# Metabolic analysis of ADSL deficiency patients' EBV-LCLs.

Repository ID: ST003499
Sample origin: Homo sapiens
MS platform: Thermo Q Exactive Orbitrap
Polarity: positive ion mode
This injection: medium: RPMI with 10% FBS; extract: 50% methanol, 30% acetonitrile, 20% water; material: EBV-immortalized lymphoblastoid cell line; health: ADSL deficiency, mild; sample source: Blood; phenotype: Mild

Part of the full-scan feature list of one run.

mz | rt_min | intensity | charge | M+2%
171.113 | 20.32 | 5.9e6 | - | -
304.248 | 20.32 | 5.8e6 | - | -
139.018 | 20.32 | 2.5e6 | - | -
287.222 | 20.32 | 1.8e6 | 1 | -
144.982 | 20.41 | 2.3e6 | - | -
101.071 | 20.45 | 1.5e6 | - | -
234.077 | 20.60 | 5.6e6 | - | -
171.113 | 21.11 | 6.6e6 | - | -
305.252 | 21.21 | 9.9e5 | - | -
276.196 | 21.24 | 1.4e6 | 1 | -
144.982 | 21.41 | 6.4e6 | - | -
279.159 | 21.41 | 9.6e5 | - | -
171.113 | 21.43 | 5.9e6 | - | -
144.982 | 21.51 | 6.9e6 | - | -
83.060 | 21.51 | 2.0e6 | - | -
125.071 | 22.36 | 1.1e6 | - | -
144.982 | 22.38 | 8.8e6 | - | -
101.071 | 22.53 | 7.5e6 | - | -
171.113 | 22.53 | 7.2e6 | - | -
144.982 | 22.75 | 9.2e6 | - | -
144.982 | 22.87 | 8.5e6 | - | -
144.982 | 23.02 | 8.3e6 | - | -
83.060 | 23.34 | 4.2e6 | - | -
144.982 | 23.62 | 8.4e6 | - | -
228.269 | 23.70 | 1.7e6 | 1 | -
304.300 | 23.76 | 1.8e6 | 1 | -
101.071 | 24.12 | 7.3e6 | - | -
83.060 | 24.21 | 5.1e6 | - | -
125.071 | 24.55 | 1.9e6 | - | -
83.060 | 24.63 | 5.5e6 | - | -
101.071 | 24.84 | 7.5e6 | - | -
